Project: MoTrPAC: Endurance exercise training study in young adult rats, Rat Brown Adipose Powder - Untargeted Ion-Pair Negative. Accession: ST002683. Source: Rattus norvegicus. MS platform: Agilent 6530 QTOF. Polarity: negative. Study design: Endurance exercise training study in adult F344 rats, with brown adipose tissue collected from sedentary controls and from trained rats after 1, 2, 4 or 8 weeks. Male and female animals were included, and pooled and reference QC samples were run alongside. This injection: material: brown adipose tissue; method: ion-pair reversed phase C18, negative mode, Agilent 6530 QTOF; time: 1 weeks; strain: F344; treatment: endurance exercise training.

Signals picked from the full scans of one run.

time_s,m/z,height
316,455.995,3.5e3
316,449.918,2.5e3
316,549.039,2.2e3
316,579.970,2.1e3
316,611.924,2.1e3
317,365.920,8.3e3
317,467.035,6.5e3
317,299.006,6.0e3
317,543.021,3.8e3
317,891.114,3.3e3
317,491.965,2.9e3
317,560.991,2.4e3
317,566.959,2.1e3
317,913.098,1.9e3
318,189.957,5.1e3
318,557.985,3.4e3
318,593.953,2.3e3
318,625.023,2.2e3
319,415.980,2.2e3
319,494.936,2.2e3
319,704.907,2.0e3
320,447.922,5.8e3
320,679.194,5.2e3
320,529.924,5.0e3
320,429.950,4.8e3
320,413.984,2.5e3
320,373.992,2.4e3
320,484.906,2.1e3
321,353.963,2.7e3
321,334.977,2.3e3
321,586.934,2.1e3
321,431.946,1.9e3
322,347.946,5.1e3
322,207.967,2.0e3
323,415.062,3.9e3
324,487.952,2.1e3
325,293.018,4.4e3
325,250.973,4.0e3
325,369.036,2.8e3
325,451.037,2.5e3
325,421.948,2.1e3
325,315.000,2.0e3
326,293.048,5.5e3
326,247.964,3.9e3
326,217.031,3.4e3
326,241.012,3.4e3
326,326.987,3.4e3
326,232.995,2.7e3
326,345.960,2.7e3
326,332.974,2.5e3
326,527.915,2.3e3
326,252.968,2.1e3
326,323.979,2.0e3
328,283.930,2.7e3
328,329.967,2.0e3
330,449.921,2.0e3
332,544.147,4.0e3
332,431.053,3.7e3
332,586.931,2.0e3
332,546.162,2.0e3
333,355.041,9.9e3
333,569.067,8.3e3
333,431.027,5.7e3
333,445.992,5.7e3
333,388.979,5.0e3
333,599.995,4.9e3
333,371.007,4.7e3
333,467.974,4.3e3
333,385.972,4.0e3
333,843.112,3.6e3
333,437.045,3.5e3
333,390.975,3.3e3
333,412.955,3.0e3
333,403.982,2.9e3
333,549.973,2.7e3
333,621.976,2.4e3
333,470.984,2.2e3
333,503.944,2.1e3
334,558.163,6.4e3
334,560.178,6.2e3
334,232.976,5.2e3
334,504.935,3.7e3
334,453.009,3.7e3
334,386.981,2.9e3
334,410.957,2.6e3
334,543.960,2.1e3
335,576.173,4.4e3
335,214.989,3.1e3
335,573.968,2.4e3
335,103.921,2.2e3
336,422.932,4.5e3
336,362.291,4.3e3
336,199.851,2.5e3
336,363.922,2.5e3
337,462.925,2.7e3
337,201.958,2.6e3
337,391.166,2.3e3
338,433.178,3.1e3
338,464.921,2.5e3
338,317.969,2.3e3
338,258.865,2.0e3
339,485.032,3.4e3
339,288.950,3.1e3
340,142.999,6.3e3
340,435.962,6.1e3
340,303.953,4.6e3
340,363.973,4.3e3
340,445.978,3.1e3
340,449.975,2.6e3
340,347.025,2.4e3
340,324.094,2.3e3
340,417.947,2.1e3
340,331.000,2.1e3
340,352.979,2.0e3
341,496.026,5.4e3
341,99.009,3.6e3
341,112.989,2.6e3
341,509.963,2.5e3
341,593.946,2.1e3
341,202.929,2.1e3
341,525.046,2.0e3
342,589.106,8.7e3
342,475.010,7.1e3
342,493.018,6.5e3
342,481.955,6.3e3
342,99.926,5.1e3
342,591.102,5.0e3
342,115.921,4.8e3
342,312.095,4.4e3
342,129.020,4.2e3
342,668.101,4.2e3
342,366.014,4.0e3
342,100.934,3.9e3
342,397.032,3.8e3
342,434.992,3.7e3
342,575.018,3.7e3
342,117.929,3.4e3
342,124.008,3.2e3
342,483.953,3.1e3
342,510.971,2.9e3
342,593.032,2.8e3
342,479.951,2.5e3
342,669.015,2.4e3
342,524.053,2.2e3
342,552.981,2.2e3
342,521.958,2.2e3
342,744.087,2.2e3
342,292.992,2.1e3
342,689.024,2.0e3
342,587.938,2.0e3
342,114.935,2.0e3
343,132.924,7.6e3
343,521.046,7.6e3
343,380.030,6.3e3
343,554.985,5.1e3
343,349.012,5.0e3
343,464.033,4.7e3
343,597.032,4.4e3
343,436.940,4.0e3
343,639.017,3.8e3
343,481.031,3.2e3
343,359.012,3.1e3
343,263.994,3.1e3
343,762.058,3.1e3
343,557.990,2.9e3
343,437.048,2.8e3
343,563.034,2.8e3
343,478.949,2.7e3
343,546.035,2.6e3
343,424.079,2.4e3
343,357.986,2.4e3
343,414.996,2.2e3
343,514.964,2.1e3
343,540.018,2.1e3
343,636.987,2.1e3
343,559.983,2.0e3
344,615.004,2.4e3
344,530.932,2.1e3
345,390.969,2.0e3
346,251.974,4.5e3
346,211.960,2.3e3
346,381.010,2.2e3
347,480.983,1.9e3
348,325.902,1.9e3
348,474.965,1.9e3
351,435.958,2.3e3
352,321.964,2.7e3
352,103.921,2.5e3
353,228.946,3.4e3
353,303.952,3.3e3
353,119.036,3.2e3
354,102.977,8.6e3
354,308.100,6.7e3
354,500.126,3.1e3
355,344.970,8.4e3
355,437.070,2.7e3
355,185.014,2.1e3
355,290.946,2.0e3
355,591.179,2.0e3
356,447.959,8.6e3
356,401.057,3.6e3
356,343.021,3.5e3
356,419.965,3.2e3
356,378.109,3.1e3
356,462.979,2.9e3
356,383.047,2.6e3
356,560.956,2.5e3
357,316.035,7.6e3
357,87.010,7.3e3
357,129.021,7.1e3
357,759.724,6.6e3
357,790.653,6.6e3
357,857.701,5.3e3
357,163.026,4.9e3
357,57.036,3.1e3
357,448.817,2.7e3
357,396.001,2.6e3
357,406.076,2.2e3
358,446.820,7.9e3
358,680.045,6.1e3
358,586.854,5.1e3
358,101.026,4.8e3
358,737.743,4.7e3
358,546.795,2.7e3
358,288.998,2.6e3
358,512.832,2.4e3
358,986.608,2.3e3
358,635.772,2.0e3
359,618.162,7.9e3
359,428.848,6.9e3
359,716.138,4.9e3
359,510.860,4.3e3
359,544.797,4.1e3
359,642.774,3.9e3
359,590.095,3.5e3
359,330.872,2.1e3
359,242.035,2.0e3
359,608.837,1.9e3
360,216.929,9.5e3
360,728.795,5.5e3
360,836.096,4.0e3
360,860.707,3.8e3
360,198.919,3.8e3
360,664.756,3.3e3
360,764.729,2.4e3
360,322.827,2.3e3
360,862.706,2.2e3
360,934.072,2.0e3
361,842.736,6.3e3
361,762.732,4.7e3
361,388.066,3.8e3
361,882.690,2.7e3
361,848.753,2.4e3
361,290.088,2.1e3
361,980.667,1.9e3
362,646.784,6.3e3
362,434.864,6.1e3
362,750.776,6.0e3
362,864.717,5.3e3
362,611.145,4.3e3
362,99.926,3.8e3
362,336.888,2.9e3
362,962.695,2.7e3
363,456.011,9.5e3
363,137.892,6.9e3
363,652.799,4.0e3
363,548.808,3.0e3
363,766.743,2.5e3
364,459.010,3.0e3
365,138.892,2.2e3
366,399.948,9.8e3
366,270.797,2.0e3
368,70.947,8.8e3
369,957.970,5.3e3
370,72.944,6.5e3
370,153.869,3.8e3
371,436.944,4.4e3
371,155.866,3.0e3
372,476.959,6.1e3
373,736.988,3.7e3
373,758.972,3.6e3
373,956.975,3.5e3
373,660.993,3.5e3
373,774.935,3.0e3
373,1019.000,2.6e3
373,1040.981,2.2e3
374,1034.964,2.1e3
375,592.975,4.1e3
375,598.991,2.2e3
376,1191.108,4.7e3
376,1180.117,4.6e3
376,525.072,4.5e3
376,316.982,4.2e3
376,1191.609,2.5e3
376,1180.619,2.5e3
376,610.948,2.5e3
376,970.248,2.2e3
377,78.960,9.7e3
377,915.005,9.0e3
377,921.023,8.0e3
377,199.002,8.0e3
377,899.039,7.2e3
377,378.981,7.1e3
377,1175.035,6.6e3
377,1181.051,5.4e3
377,1095.030,5.1e3
377,236.950,4.1e3
377,1197.017,4.0e3
377,1012.982,3.6e3
377,835.001,3.2e3
377,932.975,2.8e3
377,138.981,2.6e3
377,672.947,2.5e3
377,1117.012,2.5e3
377,752.955,2.4e3
377,904.962,2.3e3
377,644.933,2.2e3
377,1166.991,2.1e3
377,646.931,2.1e3
377,318.979,2.1e3
377,550.119,2.1e3
377,338.988,2.0e3
377,954.955,2.0e3
377,710.222,1.9e3
378,557.002,5.7e3
378,341.026,5.7e3
378,1099.040,5.1e3
378,281.005,4.2e3
378,654.976,4.2e3
378,160.963,3.0e3
378,220.984,3.0e3
378,1105.058,2.9e3
378,574.973,2.5e3
378,386.903,2.4e3
378,943.002,2.1e3
378,59.015,2.1e3
378,116.929,2.0e3
381,243.968,2.0e3
383,900.988,2.3e3
383,188.950,2.0e3
384,647.031,4.4e3
384,359.950,3.2e3
384,451.049,3.1e3
387,307.035,9.8e3
387,419.048,6.2e3
387,313.052,4.3e3
387,266.959,4.1e3
387,128.035,3.3e3
387,325.007,3.3e3
387,1105.054,3.3e3
387,406.318,2.8e3
387,437.020,2.6e3
388,201.038,8.9e3
388,234.976,8.4e3
388,277.024,6.3e3
388,477.033,5.4e3
388,346.990,5.3e3
388,359.026,5.2e3
388,389.038,4.5e3
388,236.970,4.3e3
388,404.975,3.4e3
388,387.004,3.0e3
388,589.047,2.6e3
389,483.049,8.8e3
389,247.014,6.2e3
389,314.979,3.7e3
389,499.013,3.3e3
389,611.145,3.1e3
389,387.081,3.1e3
389,484.978,3.0e3
390,329.016,6.4e3
390,428.995,3.8e3
390,453.037,3.5e3
390,441.030,3.1e3
390,411.022,3.0e3
390,336.962,2.7e3
390,160.963,2.7e3
390,368.971,2.6e3
390,320.996,2.3e3
390,324.087,2.1e3
390,426.994,2.0e3
391,171.028,4.3e3
391,318.976,3.6e3
391,286.969,3.4e3
392,130.945,5.5e3
392,229.012,4.8e3
392,204.965,4.1e3
392,346.296,3.9e3
392,374.991,3.1e3
392,117.929,2.8e3
392,306.951,2.7e3
392,328.938,2.7e3
392,220.985,2.3e3
393,490.994,4.9e3
393,511.025,4.7e3
393,469.007,3.3e3
393,506.960,3.0e3
393,388.956,2.6e3
393,436.944,2.4e3
393,242.965,2.1e3
